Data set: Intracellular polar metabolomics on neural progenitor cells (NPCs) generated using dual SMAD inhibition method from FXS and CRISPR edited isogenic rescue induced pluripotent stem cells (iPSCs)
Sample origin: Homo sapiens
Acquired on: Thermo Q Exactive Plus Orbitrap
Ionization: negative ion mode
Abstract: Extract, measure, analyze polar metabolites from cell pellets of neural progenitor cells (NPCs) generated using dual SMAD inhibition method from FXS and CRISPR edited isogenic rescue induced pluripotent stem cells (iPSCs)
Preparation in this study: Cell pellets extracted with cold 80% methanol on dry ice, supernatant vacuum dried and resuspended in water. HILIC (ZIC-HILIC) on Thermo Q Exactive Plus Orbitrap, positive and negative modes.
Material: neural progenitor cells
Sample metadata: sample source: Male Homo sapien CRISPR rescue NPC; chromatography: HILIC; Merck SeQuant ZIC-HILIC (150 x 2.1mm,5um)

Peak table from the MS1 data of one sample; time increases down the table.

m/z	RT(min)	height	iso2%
836.545	1.79	3.0e5	-
808.514	1.79	1.9e5	-
155.035	1.79	1.6e5	-
834.528	1.79	1.2e5	-
913.583	1.79	1.1e5	-
205.072	1.79	1.0e5	-
197.082	1.79	1.0e5	-
417.769	1.79	9.2e4	-
421.227	1.79	5.6e5	-
409.405	1.79	1.1e5	-
493.500	1.79	8.4e4	-
353.200	1.79	8.2e4	-
507.369	1.79	7.4e4	-
788.546	1.81	6.7e5	-
812.545	1.81	4.9e5	29
279.164	1.81	3.8e5	-
758.499	1.81	3.7e5	-
392.761	1.81	3.5e5	-
748.527	1.81	3.3e5	-
393.769	1.81	2.3e5	-
379.753	1.81	2.2e5	-
404.761	1.81	2.1e5	-
418.777	1.81	2.1e5	-
340.203	1.81	2.0e5	-
859.535	1.81	1.9e5	-
861.551	1.81	1.9e5	-
857.519	1.81	1.7e5	-
298.156	1.81	1.7e5	-
309.174	1.81	1.4e5	-
911.567	1.81	1.2e5	-
833.519	1.81	1.0e5	-
405.769	1.82	1.8e5	-
580.339	1.82	1.8e5	-
378.745	1.82	1.1e5	-
451.452	1.82	9.3e4	-
489.278	1.82	9.1e4	-
419.784	1.82	8.7e4	-
391.753	1.82	6.5e4	-
99.019	1.84	6.8e5	-
94.003	1.84	4.0e5	-
76.003	1.84	3.7e5	-
311.296	1.84	2.8e5	-
107.036	1.84	2.2e5	-
98.035	1.84	1.7e5	-
784.514	1.84	1.6e5	-
115.014	1.84	1.6e5	-
147.030	1.84	1.5e5	-
188.093	1.84	1.1e5	-
92.032	1.84	1.1e5	-
79.029	1.84	1.1e5	-
141.066	1.84	1.1e5	-
369.301	1.84	9.9e4	-
333.171	1.84	9.8e4	-
203.057	1.84	9.6e4	-
217.073	1.84	9.3e4	-
157.086	1.84	8.6e4	-
189.041	1.84	7.8e4	-
73.015	1.84	7.7e4	-
137.071	1.84	7.7e4	-
313.079	1.84	7.1e4	-
314.246	1.84	6.6e4	-
267.144	1.84	1.5e5	-
433.140	1.84	1.2e5	-
367.358	1.84	1.1e5	-
524.277	1.84	8.6e4	-
473.400	1.84	7.8e4	-
766.540	1.86	6.3e5	-
255.222	1.86	3.3e5	-
596.335	1.86	2.1e5	-
277.145	1.86	1.9e5	-
738.509	1.86	1.6e5	-
342.247	1.86	1.5e5	-
158.035	1.86	1.4e5	-
776.560	1.86	1.1e5	-
325.311	1.86	1.1e5	-
277.184	1.86	9.6e4	-
291.200	1.86	9.2e4	-
333.280	1.86	6.7e4	-
429.374	1.87	5.0e5	-
239.060	1.87	1.7e5	-
312.291	1.87	1.4e5	-
697.292	1.87	1.4e5	-
564.345	1.87	1.3e5	-
313.238	1.87	1.2e5	-
368.263	1.87	7.8e4	-
321.220	1.87	6.8e4	-
742.541	1.89	5.6e5	-
536.505	1.89	4.6e5	-
388.155	1.89	3.6e5	-
297.244	1.89	3.5e5	-
722.514	1.89	2.6e5	-
279.233	1.89	1.8e5	-
870.588	1.89	1.8e5	-
740.525	1.89	1.7e5	-
303.233	1.89	1.7e5	-
751.550	1.89	1.3e5	-
715.512	1.89	1.0e5	-
286.215	1.89	7.5e4	-
447.134	1.89	6.9e5	-
688.493	1.89	1.3e5	-
269.212	1.91	4.5e5	-
253.217	1.91	3.7e5	30
699.498	1.91	2.3e5	-
842.555	1.91	1.9e5	-
816.540	1.91	1.5e5	-
752.560	1.91	1.3e5	-
305.249	1.91	1.1e5	-
295.228	1.91	7.6e4	-
535.521	1.91	7.1e4	-
297.280	1.91	6.8e4	-
305.189	1.91	6.7e4	-
241.217	1.91	5.6e5	-
269.249	1.91	2.4e5	-
299.259	1.91	2.3e5	-
249.149	1.91	1.8e5	-
269.131	1.91	1.7e5	-
225.185	1.91	8.4e4	-
846.588	1.93	5.7e5	25
673.482	1.93	5.2e5	12
671.467	1.93	3.9e5	-
248.080	1.93	3.6e5	-
844.572	1.93	3.4e5	-
750.545	1.93	2.5e5	-
790.523	1.93	2.5e5	-
714.509	1.93	2.2e5	-
239.201	1.93	1.7e5	-
768.555	1.93	1.5e5	-
336.327	1.93	1.1e5	-
239.129	1.93	9.2e4	-
91.176	1.93	6.9e4	-
697.482	1.94	1.4e5	-
645.451	1.96	3.3e5	-
213.185	1.96	2.9e5	-
868.572	1.96	1.6e5	-
142.040	1.96	1.4e5	-
157.086	1.96	1.3e5	-
744.554	1.96	1.2e5	-
872.602	1.96	1.1e5	-
294.179	1.96	1.0e5	-
843.559	1.96	9.8e4	-
311.150	1.96	8.9e4	-
270.215	1.96	7.7e4	-
233.155	1.96	6.7e4	-
271.228	1.96	3.3e5	-
647.466	1.96	1.1e5	-
223.028	1.96	1.1e5	-
248.581	1.96	8.5e4	-
283.192	1.96	8.1e4	-
669.450	1.96	7.8e4	-
241.181	1.96	7.3e4	-
311.223	1.96	7.2e4	-
794.555	1.98	4.6e5	-
205.159	1.98	3.9e5	-
385.179	1.98	2.4e5	-
355.168	1.98	1.8e5	-
207.138	1.98	1.2e5	-
558.320	1.98	1.0e5	-
78.958	1.98	1.0e5	-
223.134	1.98	9.8e4	-
385.166	1.98	8.8e4	-
255.197	1.98	8.7e4	-
172.051	1.98	7.8e4	-
285.134	1.98	7.4e4	-
269.139	1.99	4.6e5	-
263.142	1.99	1.2e5	-
265.157	1.99	1.1e5	-
556.305	1.99	9.5e4	-
643.435	1.99	7.6e4	-
257.212	1.99	7.5e4	-
162.078	2.00	2.9e5	-
716.525	2.00	2.5e5	-
197.154	2.00	2.3e5	-
221.154	2.00	1.8e5	-
176.082	2.00	1.7e5	-
151.061	2.00	1.6e5	-
528.274	2.00	1.4e5	-
158.035	2.00	1.0e5	-
178.073	2.00	9.2e4	-
170.046	2.00	8.3e4	-
265.108	2.01	1.9e5	-
554.326	2.01	1.8e5	-
362.172	2.01	1.4e5	-
646.454	2.01	1.2e5	-
114.018	2.03	5.4e5	-
185.154	2.03	3.7e5	-
211.133	2.03	3.7e5	-
116.024	2.03	3.3e5	-
121.029	2.03	1.9e5	-
140.045	2.03	1.5e5	-
203.057	2.03	1.1e5	-
155.035	2.03	1.0e5	-
183.138	2.03	9.4e4	-
136.039	2.03	8.4e4	-
285.207	2.03	7.2e4	-
189.041	2.03	7.1e4	-
225.149	2.03	7.0e4	-
524.300	2.03	7.7e4	-
522.284	2.03	7.5e4	-
556.342	2.03	6.5e4	-
209.154	2.05	4.8e5	-
